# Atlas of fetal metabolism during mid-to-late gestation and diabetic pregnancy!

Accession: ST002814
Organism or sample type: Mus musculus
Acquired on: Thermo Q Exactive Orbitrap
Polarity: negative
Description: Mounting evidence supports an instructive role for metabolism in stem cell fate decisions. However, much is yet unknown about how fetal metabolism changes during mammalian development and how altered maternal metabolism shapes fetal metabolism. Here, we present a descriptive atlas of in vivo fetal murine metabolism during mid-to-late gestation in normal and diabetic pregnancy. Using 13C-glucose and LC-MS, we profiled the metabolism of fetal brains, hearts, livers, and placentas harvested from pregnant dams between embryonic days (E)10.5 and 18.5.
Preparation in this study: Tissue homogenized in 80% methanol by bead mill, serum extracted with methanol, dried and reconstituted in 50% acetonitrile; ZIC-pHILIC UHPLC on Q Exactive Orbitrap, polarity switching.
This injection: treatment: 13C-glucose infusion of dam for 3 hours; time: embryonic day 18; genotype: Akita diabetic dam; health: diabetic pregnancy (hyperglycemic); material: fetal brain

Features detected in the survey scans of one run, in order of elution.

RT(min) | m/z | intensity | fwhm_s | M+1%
6.91 | 377.1291 | 6.8e4 | 12 | -
6.91 | 391.1346 | 6.1e4 | 12 | -
6.91 | 292.0153 | 6.1e4 | 12 | -
6.91 | 377.0008 | 5.6e4 | 12 | -
6.91 | 429.0871 | 5.3e4 | 12 | -
6.91 | 298.0758 | 4.8e4 | 12 | -
6.91 | 344.1086 | 4.7e4 | 16 | -
6.91 | 279.0563 | 4.7e4 | 15 | -
6.91 | 246.0191 | 4.5e4 | 22 | -
6.91 | 281.0729 | 4.2e4 | 12 | -
6.91 | 428.1442 | 4.2e4 | 12 | -
6.91 | 421.0267 | 4.1e4 | 12 | -
6.91 | 171.0761 | 3.5e4 | 19 | -
6.91 | 179.0176 | 3.4e4 | 12 | -
6.91 | 191.0458 | 3.2e4 | 50 | -
6.91 | 72.9916 | 2.8e4 | 47 | -
6.97 | 299.0237 | 1.3e5 | 24 | -
6.97 | 195.0777 | 1.2e5 | 21 | -
6.97 | 256.0488 | 1.1e5 | 31 | -
6.97 | 449.1132 | 1.0e5 | 19 | -
6.97 | 72.0076 | 1.0e5 | 25 | -
6.97 | 276.0941 | 1.0e5 | 12 | -
6.97 | 384.1182 | 9.8e4 | 15 | -
6.97 | 391.1084 | 9.7e4 | 15 | -
6.97 | 328.1238 | 7.7e4 | 15 | -
6.97 | 278.0629 | 7.0e4 | 19 | -
6.97 | 405.1238 | 6.5e4 | 15 | -
6.97 | 288.1192 | 6.5e4 | 22 | -
6.97 | 221.0656 | 5.9e4 | 19 | -
6.97 | 366.1197 | 5.8e4 | 18 | -
6.97 | 368.1233 | 5.8e4 | 28 | -
6.97 | 130.0130 | 5.6e4 | 78 | -
6.97 | 450.1156 | 5.6e4 | 12 | -
6.97 | 343.0497 | 5.0e4 | 15 | -
6.97 | 413.1092 | 4.3e4 | 12 | -
6.97 | 158.0420 | 4.0e4 | 12 | -
6.97 | 306.1490 | 3.8e4 | 12 | -
6.97 | 228.0630 | 3.7e4 | 15 | -
6.97 | 208.0452 | 3.3e4 | 31 | -
6.97 | 248.0704 | 3.0e4 | 18 | -
6.97 | 313.0032 | 2.4e4 | 28 | -
6.97 | 321.0955 | 2.3e4 | 28 | -
7.02 | 294.0683 | 2.4e5 | 18 | -
7.02 | 414.1381 | 2.3e5 | 12 | -
7.02 | 149.0440 | 2.3e5 | 24 | -
7.02 | 443.1197 | 2.1e5 | 18 | -
7.02 | 219.0357 | 1.7e5 | 21 | -
7.02 | 195.0591 | 1.5e5 | 21 | -
7.02 | 399.0936 | 1.5e5 | 15 | -
7.02 | 220.0388 | 1.4e5 | 21 | -
7.02 | 201.0700 | 1.2e5 | 24 | -
7.02 | 322.0939 | 1.2e5 | 15 | -
7.02 | 195.1223 | 1.1e5 | 21 | -
7.02 | 195.0572 | 8.6e4 | 18 | -
7.02 | 177.0391 | 7.4e4 | 24 | -
7.02 | 194.9793 | 7.3e4 | 15 | -
7.02 | 487.1460 | 5.6e4 | 15 | -
7.02 | 375.1399 | 5.6e4 | 21 | -
7.02 | 118.0163 | 4.9e4 | 15 | -
7.02 | 442.1234 | 4.9e4 | 12 | -
7.02 | 222.0456 | 4.5e4 | 12 | -
7.02 | 195.0865 | 4.4e4 | 18 | -
7.02 | 119.0465 | 3.8e4 | 12 | -
7.02 | 118.0440 | 3.0e4 | 19 | -
7.02 | 302.0718 | 2.7e4 | 12 | -
7.07 | 381.0710 | 1.9e5 | 21 | -
7.07 | 301.1232 | 1.4e5 | 15 | 25
7.07 | 375.1133 | 1.3e5 | 21 | 34
7.07 | 198.0599 | 1.0e5 | 27 | -
7.07 | 382.1022 | 9.7e4 | 15 | -
7.07 | 309.0930 | 9.3e4 | 21 | -
7.07 | 306.0990 | 5.9e4 | 21 | -
7.07 | 381.1335 | 4.7e4 | 15 | -
7.07 | 264.1080 | 4.1e4 | 18 | -
7.07 | 388.1242 | 3.9e4 | 12 | -
7.07 | 369.0660 | 3.8e4 | 21 | -
7.07 | 221.0424 | 3.8e4 | 12 | -
7.12 | 190.0310 | 1.8e5 | 18 | -
7.12 | 282.0505 | 1.6e5 | 15 | -
7.12 | 436.1572 | 1.5e5 | 18 | 25
7.12 | 389.1190 | 1.4e5 | 18 | -
7.12 | 152.9943 | 1.3e5 | 21 | -
7.12 | 124.9995 | 1.2e5 | 18 | -
7.12 | 306.0854 | 1.0e5 | 18 | -
7.12 | 302.0999 | 1.0e5 | 24 | -
7.12 | 78.9571 | 1.0e5 | 21 | -
7.12 | 433.1445 | 9.8e4 | 18 | -
7.12 | 433.1114 | 9.2e4 | 18 | -
7.12 | 334.0803 | 8.9e4 | 15 | -
7.12 | 282.0643 | 8.6e4 | 24 | -
7.12 | 513.1968 | 7.8e4 | 12 | -
7.12 | 170.9805 | 7.7e4 | 12 | -
7.12 | 428.1077 | 7.2e4 | 12 | -
7.12 | 426.1288 | 6.7e4 | 15 | -
7.12 | 171.0288 | 6.3e4 | 15 | -
7.12 | 316.1152 | 5.9e4 | 15 | -
7.12 | 575.1964 | 5.9e4 | 12 | -
7.12 | 300.0843 | 4.7e4 | 15 | -
7.12 | 328.1155 | 4.6e4 | 15 | -
7.12 | 297.9717 | 4.2e4 | 12 | -
7.17 | 231.0977 | 1.9e5 | 21 | -
7.17 | 143.0335 | 1.4e5 | 45 | -
7.17 | 299.1003 | 1.4e5 | 24 | -
7.17 | 370.1135 | 1.0e5 | 15 | -
7.17 | 366.1077 | 8.8e4 | 12 | -
7.17 | 115.0298 | 7.1e4 | 30 | -
7.17 | 318.2461 | 6.7e4 | 15 | -
7.17 | 372.1292 | 5.9e4 | 12 | -
7.17 | 242.0507 | 4.8e4 | 15 | -
7.17 | 376.1350 | 4.6e4 | 12 | -
7.17 | 185.0268 | 3.2e4 | 34 | -
7.22 | 373.1239 | 2.3e5 | 18 | 26
7.22 | 368.1067 | 1.4e5 | 18 | -
7.22 | 168.0417 | 1.4e5 | 24 | -
7.22 | 369.1100 | 1.1e5 | 15 | -
7.22 | 314.0178 | 1.1e5 | 24 | -
7.22 | 279.0757 | 8.8e4 | 24 | -
7.22 | 167.0643 | 7.5e4 | 42 | -
7.22 | 762.2063 | 7.2e4 | 12 | -
7.22 | 333.0599 | 6.2e4 | 27 | -
7.22 | 120.0366 | 5.6e4 | 39 | -
7.27 | 294.0278 | 2.3e5 | 21 | -
7.27 | 277.0579 | 2.1e5 | 27 | -
7.27 | 88.0606 | 1.8e5 | 21 | -
7.27 | 637.1936 | 1.7e5 | 15 | -
7.27 | 152.0426 | 1.5e5 | 27 | -
7.27 | 631.1387 | 1.3e5 | 12 | -
7.27 | 886.2021 | 1.3e5 | 18 | -
7.27 | 313.1344 | 1.3e5 | 18 | -
7.27 | 106.9791 | 1.1e5 | 24 | -
7.27 | 309.0860 | 1.0e5 | 18 | -
7.27 | 88.0175 | 9.8e4 | 21 | -
7.27 | 88.0277 | 9.7e4 | 12 | -
7.27 | 102.0262 | 8.1e4 | 45 | -
7.27 | 436.1113 | 7.0e4 | 30 | -
7.32 | 392.1998 | 1.4e5 | 12 | -
7.32 | 105.0363 | 1.3e5 | 33 | -
7.32 | 76.9685 | 1.3e5 | 567 | -
7.32 | 402.1628 | 1.1e5 | 18 | -
7.32 | 81.9513 | 1.1e5 | 21 | -
7.32 | 767.2421 | 1.1e5 | 15 | -
7.32 | 334.0438 | 1.0e5 | 24 | -
7.32 | 123.0471 | 1.0e5 | 39 | -
7.32 | 892.2562 | 8.5e4 | 15 | -
7.32 | 133.0507 | 8.1e4 | 231 | -
7.32 | 249.0764 | 7.5e4 | 15 | -
7.32 | 253.0127 | 7.4e4 | 12 | -
7.32 | 341.1487 | 7.2e4 | 27 | -
7.32 | 149.9852 | 7.2e4 | 27 | -
7.37 | 131.0576 | 2.2e5 | 24 | -
7.37 | 369.0928 | 2.1e5 | 15 | -
7.37 | 749.0783 | 2.0e5 | 24 | -
7.37 | 353.0948 | 1.9e5 | 15 | -
7.37 | 362.0763 | 1.8e5 | 12 | -
7.37 | 180.0582 | 1.8e5 | 33 | -
7.37 | 130.1003 | 1.5e5 | 27 | -
7.37 | 874.0922 | 1.2e5 | 24 | -
7.37 | 114.0263 | 1.1e5 | 33 | -
7.37 | 366.0841 | 1.1e5 | 24 | -
7.37 | 89.0359 | 1.0e5 | 21 | -
7.37 | 181.0616 | 1.0e5 | 36 | -
7.37 | 319.0772 | 9.8e4 | 27 | -
7.37 | 182.0647 | 9.8e4 | 45 | -
7.37 | 88.0455 | 9.2e4 | 24 | -
7.37 | 254.0331 | 7.9e4 | 33 | -
7.37 | 88.0336 | 7.7e4 | 21 | -
7.37 | 126.9985 | 6.6e4 | 18 | -
7.37 | 272.9988 | 6.5e4 | 12 | -
7.37 | 432.1272 | 6.4e4 | 33 | -
7.37 | 97.0267 | 4.1e4 | 18 | -
7.42 | 248.9783 | 2.4e5 | 21 | -
7.42 | 145.1064 | 2.1e5 | 27 | -
7.42 | 88.0298 | 2.0e5 | 24 | -
7.42 | 721.0974 | 2.0e5 | 15 | -
7.42 | 335.0940 | 2.0e5 | 39 | -
7.42 | 118.0397 | 1.8e5 | 36 | -
7.42 | 880.1474 | 1.8e5 | 24 | -
7.42 | 727.1519 | 1.7e5 | 18 | -
7.42 | 325.1242 | 1.5e5 | 21 | -
7.42 | 254.0144 | 1.4e5 | 69 | -
7.42 | 337.0881 | 1.3e5 | 27 | -
7.42 | 793.1685 | 1.3e5 | 18 | -
7.42 | 125.9862 | 1.2e5 | 21 | -
7.42 | 276.1303 | 1.2e5 | 18 | -
7.42 | 126.0392 | 1.1e5 | 21 | -
7.42 | 128.0061 | 9.4e4 | 27 | -
7.42 | 145.0488 | 9.1e4 | 21 | -
7.42 | 304.0779 | 8.9e4 | 15 | -
7.42 | 125.9642 | 8.7e4 | 27 | -
7.42 | 93.9711 | 8.6e4 | 18 | -
7.42 | 322.0879 | 6.9e4 | 15 | -
7.42 | 341.0713 | 6.5e4 | 24 | -
7.42 | 166.0210 | 5.4e4 | 72 | -
7.42 | 300.1770 | 5.0e4 | 18 | -
7.42 | 321.0451 | 4.7e4 | 30 | -
7.47 | 425.0525 | 2.4e5 | 21 | -
7.47 | 167.9959 | 1.9e5 | 21 | -
7.47 | 248.9186 | 1.6e5 | 21 | -
7.47 | 550.0665 | 1.5e5 | 18 | -
7.47 | 182.8984 | 1.1e5 | 54 | -
7.47 | 130.0404 | 1.1e5 | 36 | -
7.47 | 382.0615 | 9.2e4 | 32 | -
7.47 | 912.1276 | 9.0e4 | 24 | -
7.47 | 556.1215 | 8.7e4 | 15 | -
7.47 | 477.1236 | 7.9e4 | 21 | -
7.47 | 130.0132 | 7.6e4 | 36 | -
7.47 | 681.1350 | 7.6e4 | 12 | -
7.47 | 145.0358 | 7.3e4 | 21 | -
7.47 | 751.0746 | 7.0e4 | 21 | -
7.47 | 346.1263 | 6.8e4 | 36 | -
7.47 | 85.9988 | 5.5e4 | 15 | -
7.47 | 95.0124 | 4.0e4 | 33 | -
7.52 | 149.0737 | 1.7e5 | 24 | -
7.52 | 167.0422 | 1.4e5 | 18 | -
7.52 | 125.0340 | 1.3e5 | 18 | -
7.52 | 121.0393 | 1.2e5 | 26 | -
7.52 | 83.0123 | 1.0e5 | 66 | -
7.52 | 73.5678 | 9.4e4 | 18 | -
7.52 | 808.1687 | 8.7e4 | 12 | -
7.52 | 201.0197 | 8.6e4 | 32 | -
7.52 | 322.0201 | 7.4e4 | 24 | -
7.52 | 150.0772 | 5.1e4 | 21 | -
7.57 | 375.0361 | 2.4e5 | 29 | -
7.57 | 766.1050 | 1.6e5 | 18 | -
7.57 | 365.1342 | 1.3e5 | 21 | -
7.57 | 292.0576 | 1.0e5 | 27 | -
7.57 | 341.0498 | 9.0e4 | 18 | -
7.57 | 376.1000 | 7.7e4 | 21 | -
7.57 | 470.0592 | 7.0e4 | 21 | -
7.62 | 145.0805 | 2.3e5 | 18 | -
7.62 | 174.9893 | 1.4e5 | 27 | -
7.62 | 253.0012 | 1.2e5 | 29 | -
7.62 | 188.1025 | 9.4e4 | 15 | -
7.62 | 278.0329 | 8.4e4 | 35 | -
7.62 | 351.1301 | 6.9e4 | 21 | -
7.67 | 174.9942 | 2.0e5 | 26 | -
7.67 | 471.1032 | 1.8e5 | 17 | -
7.67 | 378.0713 | 1.4e5 | 26 | -
7.67 | 220.0724 | 9.6e4 | 26 | -
7.67 | 219.0692 | 9.3e4 | 12 | -
7.67 | 221.0759 | 9.2e4 | 17 | -
7.67 | 238.0194 | 7.5e4 | 26 | -
7.67 | 278.9975 | 7.4e4 | 32 | -
7.67 | 197.0544 | 4.1e4 | 20 | -
7.72 | 411.0735 | 1.7e5 | 20 | -
7.72 | 393.0469 | 1.3e5 | 20 | -
7.72 | 556.1036 | 1.3e5 | 12 | -
7.72 | 444.1704 | 1.2e5 | 17 | -
7.72 | 394.0977 | 6.1e4 | 12 | -
7.77 | 306.0910 | 1.7e5 | 17 | -
7.77 | 264.1082 | 1.5e5 | 20 | -
7.77 | 401.0557 | 1.4e5 | 35 | -
7.77 | 328.0574 | 1.0e5 | 17 | -
7.77 | 305.9302 | 1.0e5 | 12 | -
7.77 | 481.0989 | 9.5e4 | 12 | -
7.77 | 153.5311 | 7.9e4 | 14 | -
7.77 | 76.5190 | 6.8e4 | 20 | -
7.77 | 263.0083 | 6.7e4 | 20 | -
7.77 | 468.1108 | 6.3e4 | 15 | -
7.77 | 129.5393 | 6.1e4 | 17 | -
7.77 | 417.0936 | 5.3e4 | 12 | -
7.77 | 413.1551 | 5.1e4 | 23 | -
7.77 | 599.1617 | 3.7e4 | 14 | -
7.77 | 94.9898 | 2.8e4 | 67 | -
7.81 | 281.0441 | 2.0e5 | 17 | -
7.81 | 272.0880 | 1.8e5 | 17 | -
7.81 | 353.0716 | 1.7e5 | 14 | -
7.81 | 613.1582 | 1.6e5 | 14 | -
7.81 | 614.1558 | 1.5e5 | 14 | -
7.81 | 593.1418 | 1.2e5 | 14 | -
7.81 | 355.0777 | 6.2e4 | 12 | -
7.81 | 380.0819 | 5.4e4 | 12 | -
7.81 | 102.0663 | 5.4e4 | 24 | -
7.81 | 225.0983 | 4.5e4 | 12 | -
7.81 | 193.0222 | 3.8e4 | 11 | -
7.86 | 291.0762 | 2.1e5 | 23 | -
7.86 | 323.0800 | 2.0e5 | 14 | -
7.86 | 165.0574 | 1.8e5 | 14 | -
7.86 | 146.0902 | 1.6e5 | 30 | -
7.86 | 182.9355 | 1.6e5 | 63 | -
7.86 | 324.0835 | 1.5e5 | 14 | -
7.86 | 307.1136 | 1.5e5 | 23 | -
7.86 | 214.0369 | 1.4e5 | 14 | -
7.86 | 320.0610 | 1.2e5 | 17 | -
7.86 | 306.1290 | 1.1e5 | 27 | -
7.86 | 168.0231 | 1.0e5 | 23 | -
7.86 | 105.0645 | 1.0e5 | 20 | -
7.86 | 358.0900 | 9.8e4 | 14 | -
7.86 | 213.9645 | 9.7e4 | 21 | -
7.86 | 99.0436 | 9.4e4 | 20 | -
7.86 | 294.0750 | 8.8e4 | 20 | -
7.86 | 214.1297 | 7.2e4 | 14 | -
7.86 | 204.0502 | 6.9e4 | 17 | -
7.86 | 135.5392 | 6.5e4 | 17 | -
7.86 | 140.0102 | 5.1e4 | 14 | -
7.86 | 306.0016 | 4.4e4 | 14 | -
7.86 | 72.0076 | 3.6e4 | 24 | -
7.86 | 135.0433 | 2.9e4 | 39 | -
7.86 | 94.9690 | 2.4e4 | 45 | -
7.91 | 244.0169 | 2.3e5 | 27 | -
7.91 | 95.9603 | 2.3e5 | 12 | -
7.91 | 145.9969 | 2.2e5 | 12 | -
7.91 | 147.0416 | 1.7e5 | 14 | -
7.91 | 469.1242 | 1.6e5 | 21 | 40
7.91 | 328.1270 | 1.4e5 | 20 | -
7.91 | 313.1275 | 1.3e5 | 17 | -
7.91 | 96.9791 | 1.2e5 | 21 | -
7.91 | 271.0597 | 1.0e5 | 17 | -
7.91 | 429.1030 | 9.8e4 | 17 | -
7.91 | 146.0685 | 7.3e4 | 24 | -
7.91 | 704.1959 | 6.8e4 | 15 | -
7.91 | 475.1446 | 6.3e4 | 15 | -
7.91 | 168.0487 | 5.7e4 | 26 | -
7.91 | 236.0296 | 5.5e4 | 24 | -
7.91 | 363.1069 | 5.3e4 | 15 | -
7.91 | 182.0302 | 5.3e4 | 12 | -
7.91 | 149.0484 | 5.3e4 | 15 | -
7.91 | 292.0669 | 3.9e4 | 14 | -
7.91 | 302.0539 | 3.7e4 | 36 | -
7.96 | 361.1005 | 1.7e5 | 18 | 35
7.96 | 214.0832 | 1.4e5 | 14 | -
7.96 | 182.9878 | 1.2e5 | 33 | -
7.96 | 293.0984 | 9.2e4 | 12 | -
7.96 | 242.0787 | 8.1e4 | 18 | -
7.96 | 423.0286 | 7.6e4 | 21 | -
7.96 | 454.1250 | 6.8e4 | 21 | -
7.96 | 544.1657 | 6.5e4 | 12 | -
7.96 | 180.9508 | 6.5e4 | 21 | -
7.96 | 637.1903 | 6.5e4 | 15 | -
7.96 | 215.0448 | 5.9e4 | 20 | -
7.96 | 287.1002 | 5.6e4 | 21 | -
7.96 | 102.0652 | 5.5e4 | 20 | -
7.96 | 170.0328 | 4.9e4 | 12 | -
7.96 | 266.0404 | 4.5e4 | 15 | -
7.96 | 243.0742 | 3.9e4 | 12 | -
8.01 | 244.0452 | 1.7e5 | 21 | -
8.01 | 154.0258 | 1.6e5 | 21 | -
8.01 | 244.0971 | 1.6e5 | 18 | -
8.01 | 96.9427 | 1.5e5 | 18 | -
8.01 | 244.0688 | 1.5e5 | 21 | -
8.01 | 243.9571 | 1.4e5 | 18 | -
8.01 | 98.9723 | 1.2e5 | 24 | -
8.01 | 244.1625 | 1.1e5 | 18 | -
8.01 | 226.0473 | 1.1e5 | 21 | -
8.01 | 245.0554 | 1.1e5 | 15 | -
8.01 | 96.9936 | 9.9e4 | 18 | -
8.01 | 294.0503 | 9.8e4 | 15 | -
8.01 | 548.1885 | 9.2e4 | 15 | -
8.01 | 250.0923 | 8.7e4 | 18 | -
8.01 | 148.0033 | 8.2e4 | 15 | -
8.01 | 147.0004 | 8.2e4 | 15 | -
8.01 | 96.9706 | 7.9e4 | 24 | -
8.01 | 476.1633 | 7.2e4 | 12 | -
8.01 | 169.0297 | 6.9e4 | 21 | -
8.01 | 659.2289 | 6.5e4 | 15 | -
8.01 | 96.9561 | 6.3e4 | 17 | -
8.01 | 147.0951 | 6.0e4 | 18 | -
8.01 | 695.2413 | 4.6e4 | 12 | -
8.01 | 144.9740 | 4.5e4 | 76 | -
8.01 | 299.1020 | 3.0e4 | 12 | -
8.06 | 174.0270 | 1.8e5 | 25 | -
8.06 | 174.0216 | 1.7e5 | 15 | -
8.06 | 96.9784 | 1.6e5 | 21 | -
8.06 | 343.0897 | 1.2e5 | 21 | -
8.06 | 182.9540 | 1.2e5 | 57 | -
8.06 | 357.1534 | 1.2e5 | 21 | -
8.06 | 182.8970 | 1.2e5 | 30 | -
8.06 | 148.0713 | 1.1e5 | 18 | -
8.06 | 397.1282 | 9.5e4 | 25 | -
8.06 | 382.0991 | 8.7e4 | 16 | -
8.06 | 283.0972 | 7.6e4 | 25 | -
8.06 | 468.1274 | 6.2e4 | 12 | -
8.06 | 389.0952 | 6.0e4 | 21 | -
8.06 | 132.0112 | 5.8e4 | 12 | -
8.06 | 308.0615 | 4.8e4 | 21 | -
8.06 | 687.2239 | 4.2e4 | 16 | -
8.06 | 128.0708 | 2.2e4 | 22 | -
8.11 | 334.1244 | 2.1e5 | 22 | 18
8.11 | 272.0533 | 1.7e5 | 22 | -
8.11 | 71.0123 | 1.2e5 | 22 | -
8.11 | 146.0269 | 1.2e5 | 18 | -
8.11 | 175.0671 | 1.0e5 | 12 | -
8.11 | 175.0195 | 9.1e4 | 16 | -
8.11 | 482.1193 | 8.5e4 | 16 | -
8.11 | 131.9885 | 7.8e4 | 22 | -
8.11 | 96.9585 | 7.6e4 | 25 | -
8.11 | 299.0543 | 7.3e4 | 21 | -
8.11 | 267.0714 | 5.6e4 | 25 | -
8.16 | 315.0950 | 2.3e5 | 19 | 24
8.16 | 174.0720 | 1.9e5 | 31 | -
8.16 | 132.0120 | 1.3e5 | 19 | -
8.16 | 178.0531 | 1.3e5 | 21 | -
8.16 | 532.1526 | 1.1e5 | 13 | -
8.16 | 132.0232 | 7.8e4 | 16 | -
8.16 | 116.0451 | 6.7e4 | 19 | -
8.16 | 664.1883 | 4.4e4 | 13 | -
8.16 | 142.0495 | 4.0e4 | 56 | -
8.16 | 246.9605 | 3.3e4 | 59 | -
8.16 | 217.0818 | 3.1e4 | 13 | -
8.16 | 130.0327 | 3.1e4 | 13 | -
